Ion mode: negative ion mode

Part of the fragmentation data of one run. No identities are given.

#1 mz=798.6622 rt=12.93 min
idx	m/z	INTENSITY
1	89.024	140
2	101.024	119
3	113.024	114
4	119.035	115
5	143.035	73
6	161.045	41
7	179.056	82
8	355.323	88
9	618.586	616
10	619.589	432
11	620.592	129
12	636.596	135
13	637.599	68
14	798.651	1000

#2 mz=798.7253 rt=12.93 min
idx	m/z	INTENSITY
1	89.024	209
2	101.024	180
3	113.024	193
4	119.035	170
5	143.035	128
6	161.045	61
7	179.056	122
8	355.323	133
9	618.585	1000
10	619.589	704
11	620.592	194
12	636.596	203
13	637.599	105
14	798.729	175

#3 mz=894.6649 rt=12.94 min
idx	m/z	INTENSITY
1	96.960	11
2	862.552	6
3	894.663	1000

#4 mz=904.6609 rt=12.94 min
idx	m/z	INTENSITY
1	904.659	1000
2	904.783	29
3	904.958	6
4	905.024	7

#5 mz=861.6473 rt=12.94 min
idx	m/z	INTENSITY
1	619.590	44
2	620.592	89
3	799.652	113
4	800.656	1000
5	801.659	496
6	802.663	104
7	861.645	159

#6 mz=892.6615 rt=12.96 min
idx	m/z	INTENSITY
1	96.959	9
2	798.652	11
3	799.654	14
4	800.656	10
5	892.669	1000

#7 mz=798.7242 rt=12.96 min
idx	m/z	INTENSITY
1	89.024	249
2	101.024	221
3	113.024	223
4	119.035	198
5	143.035	140
6	179.056	155
7	355.323	160
8	380.355	75
9	618.586	1000
10	619.589	735
11	620.592	237
12	636.596	250
13	637.599	135
14	798.728	285

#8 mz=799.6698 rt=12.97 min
idx	m/z	INTENSITY
1	89.024	231
2	101.024	224
3	113.024	205
4	119.035	189
5	131.035	68
6	143.035	134
7	161.045	69
8	179.056	123
9	355.322	131
10	618.585	1000
11	619.589	901
12	620.592	315
13	636.596	191
14	637.599	141

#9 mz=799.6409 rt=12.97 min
idx	m/z	INTENSITY
1	89.024	237
2	101.024	208
3	113.024	209
4	119.035	191
5	143.035	125
6	179.056	127
7	280.265	71
8	355.323	138
9	380.354	70
10	618.585	1000
11	619.589	889
12	620.592	299
13	636.596	195
14	637.599	162

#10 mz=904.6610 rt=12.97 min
idx	m/z	INTENSITY
1	904.659	1000
2	904.783	34
3	905.060	9

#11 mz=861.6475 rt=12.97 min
idx	m/z	INTENSITY
1	619.588	50
2	620.592	104
3	799.653	116
4	800.656	1000
5	801.659	522
6	802.662	103
7	861.644	129

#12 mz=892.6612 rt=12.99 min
idx	m/z	INTENSITY
1	798.651	6
2	799.654	13
3	800.656	8
4	892.659	1000

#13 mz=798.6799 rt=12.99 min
idx	m/z	INTENSITY
1	89.024	304
2	101.024	255
3	113.024	272
4	119.035	251
5	143.035	170
6	161.045	89
7	179.056	187
8	355.323	190
9	380.354	86
10	618.586	1000
11	619.589	772
12	620.592	273
13	636.596	303
14	637.599	150

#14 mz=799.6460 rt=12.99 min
idx	m/z	INTENSITY
1	89.024	168
2	101.024	158
3	113.024	154
4	119.035	149
5	143.035	89
6	161.045	52
7	179.056	98
8	355.323	107
9	618.586	659
10	619.589	604
11	620.592	224
12	636.596	146
13	637.599	111
14	799.654	1000

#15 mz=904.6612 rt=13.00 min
idx	m/z	INTENSITY
1	904.659	1000
2	904.783	31
3	904.955	10
4	905.061	7

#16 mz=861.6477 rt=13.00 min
idx	m/z	INTENSITY
1	619.588	49
2	620.592	110
3	799.652	133
4	800.656	1000
5	801.659	577
6	802.662	118
7	861.645	100

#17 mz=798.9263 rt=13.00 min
idx	m/z	INTENSITY
1	89.024	321
2	101.024	264
3	113.024	271
4	119.035	276
5	143.035	172
6	179.056	192
7	280.265	97
8	355.323	200
9	380.354	87
10	618.586	1000
11	619.589	783
12	620.592	305
13	636.596	316
14	637.599	170

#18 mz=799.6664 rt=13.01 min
idx	m/z	INTENSITY
1	89.024	206
2	101.024	173
3	113.024	175
4	119.035	167
5	143.035	113
6	179.056	119
7	280.265	60
8	355.322	125
9	618.586	688
10	619.589	628
11	620.592	261
12	636.596	176
13	637.599	130
14	799.654	1000

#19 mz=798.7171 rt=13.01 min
idx	m/z	INTENSITY
1	89.024	326
2	101.024	269
3	113.024	283
4	119.035	287
5	143.035	184
6	179.056	190
7	355.323	216
8	380.354	94
9	618.586	1000
10	619.589	773
11	620.592	307
12	636.596	328
13	637.599	168
14	798.728	427

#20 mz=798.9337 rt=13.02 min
idx	m/z	INTENSITY
1	89.024	333
2	101.024	270
3	113.024	291
4	119.035	294
5	143.035	195
6	179.056	199
7	280.265	98
8	355.323	220
9	380.354	101
10	618.586	1000
11	619.589	792
12	620.592	320
13	636.596	347
14	637.599	186

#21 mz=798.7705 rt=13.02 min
idx	m/z	INTENSITY
1	89.024	329
2	101.024	271
3	113.024	279
4	119.035	284
5	143.035	186
6	161.045	99
7	179.056	188
8	355.323	207
9	618.586	1000
10	619.589	794
11	620.591	296
12	636.596	335
13	637.599	171
14	798.765	253

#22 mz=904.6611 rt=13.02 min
idx	m/z	INTENSITY
1	904.498	6
2	904.659	1000
3	904.783	37
4	905.060	11

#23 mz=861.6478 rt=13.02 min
idx	m/z	INTENSITY
1	619.588	61
2	620.592	128
3	621.595	41
4	798.650	41
5	799.653	148
6	800.656	1000
7	801.659	640
8	802.661	132
9	861.645	80

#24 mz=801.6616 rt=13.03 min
idx	m/z	INTENSITY
1	89.024	66
2	101.024	61
3	113.024	64
4	119.035	50
5	179.056	29
6	283.243	49
7	327.233	88
8	492.347	44
9	618.586	73
10	619.589	179
11	620.591	532
12	621.595	163
13	638.602	76
14	801.659	1000

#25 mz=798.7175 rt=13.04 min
idx	m/z	INTENSITY
1	89.024	355
2	101.024	294
3	113.024	303
4	119.035	328
5	143.035	208
6	179.056	224
7	280.265	113
8	355.323	258
9	618.587	1000
10	619.589	788
11	620.592	339
12	636.596	373
13	637.599	199
14	798.728	386

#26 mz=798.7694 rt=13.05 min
idx	m/z	INTENSITY
1	89.024	350
2	101.024	291
3	113.024	303
4	119.035	311
5	143.035	201
6	179.056	219
7	280.265	115
8	355.323	253
9	618.587	1000
10	619.589	788
11	620.592	340
12	636.596	368
13	637.599	202
14	798.765	270

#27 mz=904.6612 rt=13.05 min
idx	m/z	INTENSITY
1	904.660	1000
2	904.783	35
3	905.058	8

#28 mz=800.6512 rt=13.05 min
idx	m/z	INTENSITY
1	89.024	134
2	101.024	118
3	113.024	107
4	119.035	103
5	143.035	74
6	179.056	67
7	356.326	54
8	618.586	204
9	619.589	766
10	620.591	441
11	621.595	79
12	637.599	142
13	638.602	59
14	800.657	1000

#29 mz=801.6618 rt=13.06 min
idx	m/z	INTENSITY
1	89.024	70
2	101.024	57
3	113.024	49
4	119.035	47
5	143.035	43
6	283.243	40
7	327.234	68
8	618.586	82
9	619.588	195
10	620.592	556
11	621.595	158
12	637.598	28
13	638.602	82
14	801.659	1000

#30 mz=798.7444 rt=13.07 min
idx	m/z	INTENSITY
1	89.024	361
2	101.024	306
3	113.024	313
4	119.035	328
5	143.035	214
6	179.056	232
7	355.322	264
8	380.354	120
9	618.587	1000
10	618.627	141
11	619.589	769
12	620.592	366
13	636.596	387
14	637.599	210

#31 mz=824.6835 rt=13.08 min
idx	m/z	INTENSITY
1	89.024	153
2	101.024	138
3	113.024	129
4	119.035	123
5	131.035	47
6	143.035	93
7	161.046	48
8	179.056	90
9	381.338	98
10	644.601	1000
11	645.604	612
12	646.608	154
13	662.612	154
14	663.615	84

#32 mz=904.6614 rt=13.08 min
idx	m/z	INTENSITY
1	904.584	5
2	904.659	1000
3	904.783	34
4	905.161	5

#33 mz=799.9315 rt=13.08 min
idx	m/z	INTENSITY
1	89.024	288
2	101.024	252
3	113.024	245
4	119.035	221
5	143.035	151
6	179.056	151
7	355.323	144
8	356.326	90
9	618.586	817
10	619.589	1000
11	620.592	508
12	621.595	91
13	636.596	153
14	637.599	257

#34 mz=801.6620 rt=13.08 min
idx	m/z	INTENSITY
1	89.024	79
2	101.024	72
3	113.024	58
4	119.035	53
5	143.034	36
6	179.056	37
7	283.243	33
8	327.233	56
9	618.585	84
10	619.588	207
11	620.592	613
12	621.595	170
13	638.602	74
14	801.659	1000

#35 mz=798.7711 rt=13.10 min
idx	m/z	INTENSITY
1	89.024	378
2	101.024	311
3	113.024	318
4	119.035	340
5	143.035	222
6	179.056	233
7	355.323	266
8	618.588	1000
9	618.627	156
10	619.589	769
11	620.592	365
12	636.596	393
13	637.599	211
14	798.766	303

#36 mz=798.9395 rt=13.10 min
idx	m/z	INTENSITY
1	89.024	366
2	101.024	312
3	113.024	321
4	119.035	326
5	143.035	233
6	179.056	235
7	280.265	118
8	355.323	265
9	618.587	1000
10	618.627	136
11	619.589	780
12	620.592	376
13	636.596	388
14	637.599	210

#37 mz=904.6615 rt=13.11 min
idx	m/z	INTENSITY
1	904.583	6
2	904.659	1000
3	904.783	33
4	905.023	7

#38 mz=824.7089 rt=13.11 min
idx	m/z	INTENSITY
1	89.024	152
2	101.024	145
3	113.024	132
4	119.035	119
5	143.035	92
6	179.056	100
7	381.338	97
8	406.370	44
9	644.601	1000
10	645.604	593
11	646.609	170
12	662.612	152
13	663.615	76
14	824.713	98

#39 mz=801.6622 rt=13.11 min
idx	m/z	INTENSITY
1	89.024	58
2	101.024	63
3	113.024	63
4	119.035	57
5	143.035	39
6	179.056	33
7	327.233	34
8	356.326	31
9	618.586	84
10	619.588	194
11	620.592	531
12	621.595	163
13	638.603	77
14	801.659	1000

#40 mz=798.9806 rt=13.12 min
idx	m/z	INTENSITY
1	89.024	367
2	101.024	312
3	113.024	311
4	119.035	341
5	143.035	214
6	179.056	238
7	355.322	269
8	380.354	123
9	618.587	1000
10	618.627	124
11	619.589	788
12	620.592	379
13	636.596	385
14	637.599	205

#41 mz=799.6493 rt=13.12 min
idx	m/z	INTENSITY
1	89.024	273
2	101.024	214
3	113.024	217
4	119.035	227
5	143.035	141
6	179.056	151
7	280.265	79
8	355.323	158
9	618.586	725
10	619.589	667
11	620.592	328
12	636.596	216
13	637.599	177
14	799.654	1000

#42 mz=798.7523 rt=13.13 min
idx	m/z	INTENSITY
1	89.024	375
2	101.024	312
3	113.024	319
4	119.035	349
5	143.035	231
6	179.056	248
7	355.323	283
8	618.588	1000
9	618.626	188
10	618.740	139
11	619.589	762
12	620.593	381
13	636.596	413
14	637.600	222

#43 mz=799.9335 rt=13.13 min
idx	m/z	INTENSITY
1	89.024	295
2	101.024	254
3	113.024	261
4	119.035	246
5	143.035	148
6	179.056	166
7	355.322	144
8	356.326	93
9	618.586	836
10	619.589	1000
11	620.592	497
12	621.595	89
13	636.596	171
14	637.599	271

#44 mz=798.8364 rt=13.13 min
idx	m/z	INTENSITY
1	89.024	372
2	101.024	308
3	113.024	318
4	119.035	338
5	143.035	221
6	179.056	240
7	355.323	272
8	618.588	1000
9	618.626	156
10	619.589	776
11	620.592	380
12	636.596	395
13	637.599	222
14	798.832	324

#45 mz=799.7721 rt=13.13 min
idx	m/z	INTENSITY
1	89.024	349
2	101.024	286
3	113.024	288
4	119.035	283
5	143.035	191
6	179.056	196
7	280.265	105
8	355.323	192
9	618.586	978
10	619.589	1000
11	620.592	497
12	636.596	248
13	637.599	278
14	799.770	157

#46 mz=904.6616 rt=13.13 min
idx	m/z	INTENSITY
1	904.659	1000
2	904.782	26

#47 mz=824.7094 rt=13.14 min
idx	m/z	INTENSITY
1	89.024	154
2	101.024	148
3	113.024	145
4	119.035	119
5	143.035	97
6	161.045	54
7	179.056	97
8	381.338	105
9	644.601	1000
10	645.604	625
11	646.608	173
12	662.612	158
13	663.615	79
14	824.712	127

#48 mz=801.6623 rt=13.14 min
idx	m/z	INTENSITY
1	89.024	78
2	101.024	82
3	113.024	55
4	119.035	51
5	143.035	37
6	327.234	37
7	618.585	76
8	619.588	210
9	620.592	590
10	621.594	180
11	622.598	31
12	637.600	30
13	638.602	86
14	801.659	1000

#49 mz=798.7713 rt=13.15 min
idx	m/z	INTENSITY
1	89.024	380
2	101.024	317
3	113.024	322
4	119.035	339
5	143.035	218
6	179.056	243
7	355.323	290
8	618.587	1000
9	618.626	156
10	619.589	787
11	620.592	382
12	636.596	404
13	637.599	217
14	798.766	297

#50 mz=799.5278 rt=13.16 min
idx	m/z	INTENSITY
1	89.024	351
2	101.024	296
3	113.024	294
4	119.035	296
5	143.035	194
6	161.045	96
7	179.056	199
8	280.265	104
9	355.323	217
10	618.586	1000
11	619.589	885
12	620.592	424
13	636.596	317
14	637.599	214

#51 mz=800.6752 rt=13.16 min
idx	m/z	INTENSITY
1	89.024	172
2	101.024	172
3	113.024	150
4	119.035	144
5	143.035	86
6	179.056	94
7	355.322	65
8	356.326	71
9	618.585	259
10	619.589	1000
11	620.592	564
12	621.596	112
13	637.599	190
14	638.602	87

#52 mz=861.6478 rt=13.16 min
idx	m/z	INTENSITY
1	619.588	77
2	620.592	165
3	621.594	43
4	798.649	54
5	799.652	176
6	800.656	1000
7	801.659	700
8	802.662	162
9	861.646	69

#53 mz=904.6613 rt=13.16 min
idx	m/z	INTENSITY
1	904.659	1000
2	904.783	30
3	904.958	6
4	905.058	6

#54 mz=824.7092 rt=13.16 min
idx	m/z	INTENSITY
1	89.024	149
2	101.024	139
3	113.024	150
4	119.035	126
5	143.035	90
6	161.045	51
7	179.056	86
8	381.339	107
9	644.601	1000
10	645.604	628
11	646.608	174
12	662.612	162
13	663.615	80
14	824.713	104

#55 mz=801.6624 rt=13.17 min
idx	m/z	INTENSITY
1	89.024	68
2	101.024	67
3	113.024	73
4	119.034	55
5	143.034	43
6	179.056	34
7	356.326	29
8	618.585	67
9	619.588	199
10	620.591	554
11	621.595	168
12	637.600	30
13	638.602	83
14	801.659	1000

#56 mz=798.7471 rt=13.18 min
idx	m/z	INTENSITY
1	89.024	365
2	101.024	298
3	113.024	308
4	119.035	320
5	143.035	206
6	179.056	221
7	355.323	253
8	380.354	115
9	618.587	1000
10	618.627	111
11	619.589	774
12	620.592	350
13	636.596	372
14	637.600	198

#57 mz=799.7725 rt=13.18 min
idx	m/z	INTENSITY
1	89.024	333
2	101.024	299
3	113.024	293
4	119.035	275
5	143.035	185
6	179.056	187
7	280.265	99
8	355.322	200
9	618.586	976
10	619.589	1000
11	620.592	489
12	636.596	230
13	637.599	255
14	799.770	139

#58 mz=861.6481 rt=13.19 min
idx	m/z	INTENSITY
1	619.589	66
2	620.591	156
3	621.596	42
4	798.650	49
5	799.653	170
6	800.656	1000
7	801.659	672
8	802.663	156
9	861.645	89

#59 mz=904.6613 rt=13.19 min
idx	m/z	INTENSITY
1	844.692	5
2	904.660	1000

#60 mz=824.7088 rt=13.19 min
idx	m/z	INTENSITY
1	89.024	148
2	101.024	139
3	113.024	145
4	119.035	137
5	143.035	96
6	161.045	47
7	179.056	97
8	381.338	103
9	644.601	1000
10	645.604	630
11	646.608	184
12	662.612	161
13	663.616	87
14	824.712	111

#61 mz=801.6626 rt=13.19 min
idx	m/z	INTENSITY
1	89.024	71
2	101.024	77
3	113.024	62
4	119.035	51
5	143.035	40
6	179.056	36
7	356.326	34
8	618.586	71
9	619.589	212
10	620.592	551
11	621.596	168
12	637.601	28
13	638.603	76
14	801.660	1000

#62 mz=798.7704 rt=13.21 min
idx	m/z	INTENSITY
1	89.024	358
2	101.024	304
3	113.024	302
4	119.035	317
5	143.035	207
6	161.045	113
7	179.056	233
8	355.323	253
9	618.587	1000
10	619.589	785
11	620.592	366
12	636.596	365
13	637.599	196
14	798.765	286

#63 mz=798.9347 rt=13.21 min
idx	m/z	INTENSITY
1	89.024	342
2	101.024	284
3	113.024	293
4	119.035	302
5	143.035	189
6	161.045	102
7	179.056	208
8	355.323	222
9	380.354	97
10	618.586	1000
11	619.589	786
12	620.592	340
13	636.596	341
14	637.599	184

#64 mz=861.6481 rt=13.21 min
idx	m/z	INTENSITY
1	619.588	64
2	620.592	131
3	621.596	42
4	798.649	43
5	799.653	149
6	800.656	1000
7	801.660	652
8	802.663	149
9	861.644	121

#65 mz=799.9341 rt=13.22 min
idx	m/z	INTENSITY
1	89.024	250
2	101.024	218
3	113.024	214
4	119.035	187
5	143.035	129
6	179.056	134
7	355.322	114
8	356.326	76
9	618.586	775
10	619.589	1000
11	620.592	442
12	621.596	85
13	636.597	118
14	637.599	211

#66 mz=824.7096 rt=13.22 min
idx	m/z	INTENSITY
1	89.024	140
2	101.024	145
3	113.024	145
4	119.035	117
5	143.035	88
6	161.045	55
7	179.056	87
8	381.338	100
9	644.601	1000
10	645.604	604
11	646.610	187
12	662.612	155
13	663.615	79
14	824.713	84

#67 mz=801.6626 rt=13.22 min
idx	m/z	INTENSITY
1	89.024	68
2	101.024	64
3	113.024	62
4	119.035	49
5	143.034	35
6	179.056	34
7	356.326	29
8	357.280	42
9	618.585	65
10	619.588	173
11	620.592	547
12	621.596	179
13	638.604	74
14	801.660	1000

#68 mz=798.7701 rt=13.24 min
idx	m/z	INTENSITY
1	89.024	304
2	101.024	263
3	113.024	262
4	119.035	256
5	143.035	169
6	179.056	174
7	355.322	191
8	380.354	86
9	618.586	1000
10	619.589	771
11	620.592	288
12	636.596	306
13	637.599	152
14	798.766	172

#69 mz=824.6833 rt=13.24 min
idx	m/z	INTENSITY
1	89.024	132
2	101.024	128
3	113.024	135
4	119.035	115
5	143.035	88
6	179.056	84
7	381.339	88
8	644.601	1000
9	645.604	577
10	646.610	195
11	647.617	53
12	662.612	154
13	663.615	77
14	806.635	68

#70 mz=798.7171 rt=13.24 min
idx	m/z	INTENSITY
1	89.024	298
2	101.024	257
3	113.024	268
4	119.035	246
5	143.035	171
6	179.056	173
7	355.323	203
8	380.354	88
9	618.586	1000
10	619.589	769
11	620.593	303
12	636.596	293
13	637.599	142
14	798.728	349

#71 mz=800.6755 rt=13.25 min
idx	m/z	INTENSITY
1	89.024	151
2	101.024	143
3	113.024	128
4	119.035	127
5	143.035	79
6	179.056	79
7	355.322	62
8	356.326	58
9	618.584	195
10	619.589	1000
11	620.593	541
12	621.597	109
13	637.599	150
14	638.604	70

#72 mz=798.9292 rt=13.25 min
idx	m/z	INTENSITY
1	89.024	280
2	101.024	247
3	113.024	249
4	119.035	241
5	131.035	75
6	143.035	160
7	179.056	157
8	355.322	171
9	380.354	79
10	618.586	1000
11	619.589	785
12	620.593	297
13	636.596	265
14	637.599	139

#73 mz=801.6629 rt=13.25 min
idx	m/z	INTENSITY
1	89.024	56
2	101.024	56
3	113.024	55
4	119.035	44
5	143.035	36
6	283.265	57
7	303.234	35
8	357.281	84
9	618.586	50
10	619.588	139
11	620.594	443
12	621.597	160
13	638.603	67
14	801.661	1000

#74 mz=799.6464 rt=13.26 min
idx	m/z	INTENSITY
1	89.024	142
2	101.024	128
3	113.024	129
4	119.035	117
5	143.035	74
6	179.056	78
7	355.322	79
8	618.585	626
9	619.589	532
10	620.594	217
11	621.599	57
12	636.596	115
13	637.598	90
14	799.654	1000

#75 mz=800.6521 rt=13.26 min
idx	m/z	INTENSITY
1	89.024	83
2	101.024	76
3	113.024	78
4	119.035	65
5	143.035	43
6	179.056	39
7	283.265	40
8	618.585	104
9	619.588	518
10	620.594	296
11	621.599	76
12	637.598	71
13	638.604	43
14	800.658	1000

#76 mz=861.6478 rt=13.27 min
idx	m/z	INTENSITY
1	620.594	98
2	621.600	47
3	773.600	45
4	799.653	90
5	800.658	1000
6	801.663	701
7	802.668	194
8	803.673	40
9	861.644	170

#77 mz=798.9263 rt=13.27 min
idx	m/z	INTENSITY
1	89.024	213
2	101.024	209
3	113.024	197
4	119.035	183
5	143.035	126
6	161.045	71
7	179.056	139
8	355.322	142
9	618.586	1000
10	619.589	707
11	620.595	284
12	621.601	75
13	636.596	206
14	637.599	104

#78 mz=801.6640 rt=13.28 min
idx	m/z	INTENSITY
1	89.024	53
2	101.024	55
3	113.024	56
4	119.035	47
5	179.055	36
6	283.264	135
7	357.280	119
8	477.345	40
9	619.588	86
10	620.595	371
11	621.601	181
12	622.607	39
13	638.607	64
14	801.664	1000

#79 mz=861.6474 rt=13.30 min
idx	m/z	INTENSITY
1	620.598	119
2	621.602	73
3	773.601	66
4	799.652	48
5	800.661	1000
6	801.667	916
7	802.670	298
8	803.673	73
9	861.642	93

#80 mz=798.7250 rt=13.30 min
idx	m/z	INTENSITY
1	89.024	207
2	101.024	206
3	113.024	196
4	119.035	174
5	143.035	118
6	179.056	136
7	355.322	122
8	618.586	1000
9	619.589	593
10	620.599	492
11	621.603	188
12	636.596	161
13	637.599	81
14	638.610	76

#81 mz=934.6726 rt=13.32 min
idx	m/z	INTENSITY
1	933.640	9
2	934.577	6
3	934.677	1000
4	934.754	65
5	934.859	134
6	935.081	13
7	935.148	10

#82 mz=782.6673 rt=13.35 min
idx	m/z	INTENSITY
1	89.024	406
2	101.024	461
3	113.024	447
4	119.035	333
5	131.034	111
6	143.035	258
7	149.045	55
8	161.045	187
9	179.056	226
10	339.327	223
11	340.331	60
12	620.601	1000
13	621.604	498
14	622.607	121

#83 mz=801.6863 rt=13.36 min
idx	m/z	INTENSITY
1	89.024	279
2	101.024	244
3	113.024	235
4	119.035	234
5	143.035	158
6	179.056	156
7	283.265	548
8	284.268	104
9	477.345	301
10	620.601	1000
11	621.604	902
12	622.607	266
13	638.612	197
14	639.615	167

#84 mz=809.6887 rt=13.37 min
idx	m/z	INTENSITY
1	89.024	304
2	101.024	321
3	113.024	331
4	119.035	266
5	143.035	193
6	161.045	131
7	179.056	193
8	365.344	123
9	632.601	1000
10	633.605	348
11	646.616	446
12	647.620	402
13	648.623	99
14	650.612	121

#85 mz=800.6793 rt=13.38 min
idx	m/z	INTENSITY
1	89.024	171
2	101.024	144
3	113.024	148
4	119.035	148
5	143.035	108
6	179.056	110
7	283.265	176
8	477.345	91
9	620.601	492
10	621.604	361
11	622.608	116
12	638.611	154
13	639.615	76
14	800.675	1000

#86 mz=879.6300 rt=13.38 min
idx	m/z	INTENSITY
1	96.959	283
2	539.291	404
3	800.667	272
4	822.646	1000
5	823.648	420

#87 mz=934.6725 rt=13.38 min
idx	m/z	INTENSITY
1	933.641	10
2	934.540	6
3	934.670	1000
4	934.797	57
5	935.075	12

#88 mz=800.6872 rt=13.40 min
idx	m/z	INTENSITY
1	89.024	191
2	101.024	161
3	113.024	161
4	119.035	165
5	143.035	111
6	179.056	124
7	283.265	169
8	477.345	89
9	620.602	499
10	621.605	379
11	622.607	130
12	638.612	178
13	639.615	92
14	800.676	1000

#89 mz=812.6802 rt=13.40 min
idx	m/z	INTENSITY
1	89.024	203
2	101.024	188
3	113.024	186
4	119.035	173
5	143.035	125
6	161.045	62
7	179.056	118
8	369.338	135
9	394.370	55
10	632.601	1000
11	633.605	718
12	634.608	213
13	650.612	204
14	651.615	103

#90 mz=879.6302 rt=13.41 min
idx	m/z	INTENSITY
1	539.292	8
2	800.663	6
3	802.672	6
4	822.646	20
5	823.647	9
6	879.618	1000

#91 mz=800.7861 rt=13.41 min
idx	m/z	INTENSITY
1	89.024	385
2	101.024	337
3	113.024	337
4	119.035	331
5	143.035	229
6	179.056	251
7	283.265	320
8	477.345	168
9	620.602	1000
10	621.605	761
11	622.607	266
12	638.612	347
13	639.615	184
14	800.781	207
